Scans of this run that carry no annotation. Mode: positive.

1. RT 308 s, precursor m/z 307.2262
# > 60 %
81.0706,107.0859,109.1015,133.1013,275.2003,291.1956,307.2306
# 25–60 %
79.0548,91.0548,93.0704,95.0859,105.0702,119.0857,121.1014,131.0856,145.1012,149.0983,151.1117,263.2001,273.1854
# 5–25 %
97.0662,97.1027,125.0963,135.0821,159.1189,161.0962,163.1118,289.2214

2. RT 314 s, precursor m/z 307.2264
# > 60 %
81.0705,119.0858,275.2004
# 25–60 %
79.0549,89.0602,91.0547,93.0704,95.0497,95.0860,105.0703,107.0859,109.0652,109.1015,111.0444,121.1014,131.0856,133.1013,145.1011,147.1188,151.0986,159.1168
# 5–25 %
83.0861,97.0652,123.0807,135.1169,149.0963,276.2042,289.2164

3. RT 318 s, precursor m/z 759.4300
# > 60 %
184.0734
# 5–25 %
86.0970,124.9999,185.0769,571.4719,759.4291
# ≤ 5 %
79.0549,81.0704,83.0861,87.1003,91.0547,93.0704,95.0860,97.1016,105.0704,107.0857,109.1015,119.0859,121.1015,133.1016,135.1171,186.0777,335.2578,465.2090,535.2878,572.4755

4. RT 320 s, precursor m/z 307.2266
# > 60 %
81.0705,109.0651,275.2005,307.2308
# 25–60 %
93.0704,95.0861,105.0714,107.0858,109.1015,119.0871,121.1015,133.1013,147.1169
# 5–25 %
79.0549,83.0862,91.0557,97.0662,123.0807,135.1169,137.0962,145.1013,149.0961,149.1326,159.1191,161.1324,165.1273,276.2040,291.2365

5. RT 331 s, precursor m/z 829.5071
# > 60 %
829.5058
# 25–60 %
535.2882
# 5–25 %
184.0734,536.2914
# ≤ 5 %
79.0552,81.0712,86.0978,91.0399,91.0552,93.0713,95.0869,105.0714,107.0862,109.1022,119.0864,121.1026,133.1026,135.1178,147.1185,185.0785,243.0875,317.2139,442.1609,465.2181,525.2374,534.2820,537.3018,760.4467

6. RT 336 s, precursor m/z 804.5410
# > 60 %
184.0734
# 5–25 %
86.0970,125.0000,146.9818,185.0769,804.5417
# ≤ 5 %
79.0556,81.0705,87.1013,89.0603,91.0556,93.0714,95.0508,95.0860,104.1073,107.0858,109.1027,119.0871,121.1014,273.1862,291.1955,335.2576,620.4693,621.4803,623.5138,665.5257,745.4710,746.4981

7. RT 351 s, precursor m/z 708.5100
# > 60 %
439.2033,495.2657
# 25–60 %
383.1404,496.2692,551.3284,607.3911,663.4534
# 5–25 %
134.9817,327.0775,384.1437,440.2064,552.3320,597.4847,608.3937,664.4573
# ≤ 5 %
81.0705,93.0704,95.0860,107.0857,109.1016,121.1017,328.0813,497.2731,595.4696,596.4719,598.4905,609.3950,665.4601

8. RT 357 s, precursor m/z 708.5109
# > 60 %
495.2655
# 25–60 %
383.1403,439.2030,496.2690,551.3281,607.3908,663.4531
# 5–25 %
327.0776,384.1440,440.2061,497.2719,552.3316,608.3939,664.4567
# ≤ 5 %
328.0805,385.1466,441.2089,553.3342,609.3968,665.4601

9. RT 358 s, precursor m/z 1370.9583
# > 60 %
495.2656,663.4531
# 25–60 %
439.2030,496.2688,551.3280,607.3907,664.4565
# 5–25 %
327.0771,383.1403,440.2061,552.3316,608.3940,708.5104
# ≤ 5 %
384.1438,497.2716,553.3326,609.3974,665.4592,709.5137

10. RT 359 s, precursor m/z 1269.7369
# > 60 %
607.2917,608.2953
# 5–25 %
547.2719,548.2763,609.3136
# ≤ 5 %
400.4025,417.9124,460.2315,461.2357,495.2754,504.5807,549.2822,575.2782,607.1966,825.3214

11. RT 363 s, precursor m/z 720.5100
# > 60 %
495.2670
# 25–60 %
439.2034,551.3304,607.3917,663.4540
# 5–25 %
95.0867,97.1022,137.0609,184.0758,190.1249,383.1443,390.8730,496.2802,504.4151,505.4110
# ≤ 5 %
90.0667,91.9287,169.0278,271.1029,302.1814,309.7973,320.8204,393.7245

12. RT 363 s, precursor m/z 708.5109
# > 60 %
495.2658
# 25–60 %
439.2031,496.2691,551.3284,607.3910,608.3942,663.4534
# 5–25 %
327.0776,383.1404,384.1439,440.2064,497.2722,552.3317,609.3976,664.4570,665.4601
# ≤ 5 %
328.0815,441.2091,553.3342

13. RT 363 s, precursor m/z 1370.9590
# > 60 %
495.2657,663.4532
# 25–60 %
439.2030,496.2689,551.3282,607.3909,664.4568
# 5–25 %
383.1405,440.2061,552.3316,608.3943,708.5108
# ≤ 5 %
327.0776,384.1434,497.2707,553.3354,609.4004,665.4616,709.5128

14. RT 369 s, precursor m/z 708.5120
# > 60 %
495.2657
# 25–60 %
383.1406,439.2033,496.2691,551.3284,607.3907,663.4529
# 5–25 %
134.9836,327.0778,384.1439,440.2065,497.2736,552.3318,608.3945,664.4567
# ≤ 5 %
81.0705,93.0705,95.0860,109.1027,328.0869,441.2188,551.2499,553.3348,595.4698,596.4697,597.4861,609.3987,665.4596

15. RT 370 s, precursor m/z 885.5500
# > 60 %
885.5524
# 25–60 %
547.2316,575.2655,607.2534
# 5–25 %
85.0774,184.0735,459.2256,460.2327,461.2423,473.2379,487.2572,515.2561,533.2621,548.2481,593.2876,608.2704,609.2809,825.5429,826.5499
# ≤ 5 %
81.0707,293.7587,518.2585,519.2501,606.2571,869.5599

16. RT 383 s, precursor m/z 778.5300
# > 60 %
184.0733
# 25–60 %
146.9818
# 5–25 %
86.0970,262.2531,595.4698,596.4719,719.4604,778.5361
# ≤ 5 %
81.0705,83.0870,91.0584,93.0712,95.0870,104.1087,107.0870,109.1027,119.0871,124.9998,185.0797,299.0671,300.0651,355.0761,357.0744,573.4994,575.5115,597.4841,720.4646,721.4929

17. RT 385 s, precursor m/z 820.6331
# > 60 %
820.6273
# 5–25 %
283.2631
# ≤ 5 %
81.0710,93.0713,95.0870,119.0871,121.1025,135.1175,158.0834,158.1195,184.0751,185.0442,284.2701,335.2643,404.3571,482.3187,483.3203,640.5741,670.5809,803.6151

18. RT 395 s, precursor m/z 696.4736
# > 60 %
439.2032,511.2600,623.3861,679.4492
# 25–60 %
383.1408,437.1869,493.2500,495.2658,512.2658,567.3238,568.3281,624.3879,680.4526
# 5–25 %
262.2559,327.0782,381.1254,384.1507,438.1945,440.2048,455.2002,494.2626,496.2766,549.3247,550.3193,551.3397,569.3393,605.3915,661.4522

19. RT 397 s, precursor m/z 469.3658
# > 60 %
469.3646
# 5–25 %
311.2983,368.3593,369.3598
# ≤ 5 %
81.0710,83.0866,85.0656,95.0867,97.1021,102.0922,123.1184,153.1403,208.0354,246.2112,255.7179

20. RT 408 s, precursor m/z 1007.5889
# > 60 %
939.6002,940.6025
# 5–25 %
405.1407,497.3156,659.3745,683.3730,941.6319
# ≤ 5 %
217.0290,314.7442,347.0988,389.2789,475.3728,521.3083

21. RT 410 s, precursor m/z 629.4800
# > 60 %
629.4722
# 25–60 %
317.2086
# 5–25 %
335.2633,373.2414,374.2447
# ≤ 5 %
81.0710,85.1023,95.0870,128.9907,289.9171,318.2135,356.0775,363.9155,404.1155,462.9089,519.4138

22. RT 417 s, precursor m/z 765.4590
# > 60 %
195.0029
# 5–25 %
593.4554
# ≤ 5 %
79.0554,81.0713,83.0870,85.1024,93.0712,95.0860,97.1026,109.1026,121.1029,151.0767,158.0822,176.9924,184.0755,194.9783,196.0095,198.9766,571.4810,575.5142,576.5109,594.4701,595.4698

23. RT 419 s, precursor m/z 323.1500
# > 60 %
323.1465
# 5–25 %
251.1252
# ≤ 5 %
83.0864,97.1243,123.1180,252.1342,278.1042

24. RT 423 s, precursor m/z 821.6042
# > 60 %
821.6075
# 25–60 %
753.4613,803.5954,804.6147
# 5–25 %
158.1192,185.2065,369.1029,653.4551,754.4565,755.4770
# ≤ 5 %
136.8242,230.1631,394.1922

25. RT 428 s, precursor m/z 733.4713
# > 60 %
134.9817
# 25–60 %
621.4819,733.4748
# 5–25 %
79.0553,81.0713,93.0711,95.0869,109.1024,121.1027,599.5132,603.5473,604.5432,620.4818,622.4869,623.5018
# ≤ 5 %
83.0869,85.1027,107.0865,123.1183,135.1183,161.1337,378.8642,404.8917,447.3522,545.4667,587.4862,601.5276,704.3195

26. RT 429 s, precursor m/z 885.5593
# > 60 %
547.2338,607.2545
# 25–60 %
548.2366,608.2582
# 5–25 %
519.2368,547.1537,549.2462,579.2643,606.2462,609.2696
# ≤ 5 %
83.0867,184.0760,255.9705,474.2091,475.2187,580.2711,591.2619,608.4225,689.7437,751.4412,756.7071,857.5618,858.5652

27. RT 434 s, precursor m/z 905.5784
# > 60 %
553.2209,567.2596,627.2816
# 25–60 %
568.2601,628.2861,905.5787
# 5–25 %
494.2343,507.2438,525.2375,595.2647,626.2852,629.2488
# ≤ 5 %
171.8882,282.9217,327.2381,493.2289,535.2401,734.7550

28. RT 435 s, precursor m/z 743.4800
# > 60 %
195.0030
# 25–60 %
571.4714
# 5–25 %
81.0713,83.0869,95.0862,97.1027,184.0762,572.4738,573.4961
# ≤ 5 %
79.0552,93.0707,107.0871,109.1023,111.1179,121.1026,133.1021,135.1185,147.1185,158.0832,176.9940,196.0083,262.2557,263.2599,306.3448,311.2610,550.6259,573.4158,743.4808

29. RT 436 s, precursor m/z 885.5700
# > 60 %
547.2337,607.2546
# 25–60 %
548.2374,591.2611,608.2614
# 5–25 %
475.2183,515.2561,519.2461,531.2485,549.2555,579.2723,605.2466,606.2482,609.2786
# ≤ 5 %
109.9010,124.8833,184.0756,206.8609,279.0971,329.0319,473.2020,474.2090,520.3983,530.3268,580.2764,584.1379,751.4377,857.5704

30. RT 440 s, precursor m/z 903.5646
# > 60 %
565.2454,575.2649,581.2374,582.2465,625.2639
# 25–60 %
459.2264,473.2326,515.2431,549.2243,576.2806,624.2607,661.3168,903.5615
# 5–25 %
450.2129,460.2309,474.2435,487.2564,516.2533,537.2565,547.2757,550.2262,551.2307,566.2575,567.2670,583.2618,626.2789,662.3181,860.5611

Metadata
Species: Zea mays
MS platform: Q-Exactive
Study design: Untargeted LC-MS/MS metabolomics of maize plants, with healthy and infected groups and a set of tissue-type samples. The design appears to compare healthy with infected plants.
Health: healthy
Method: Q-Exactive LC-MS/MS
Dataset: 3D-Maize I
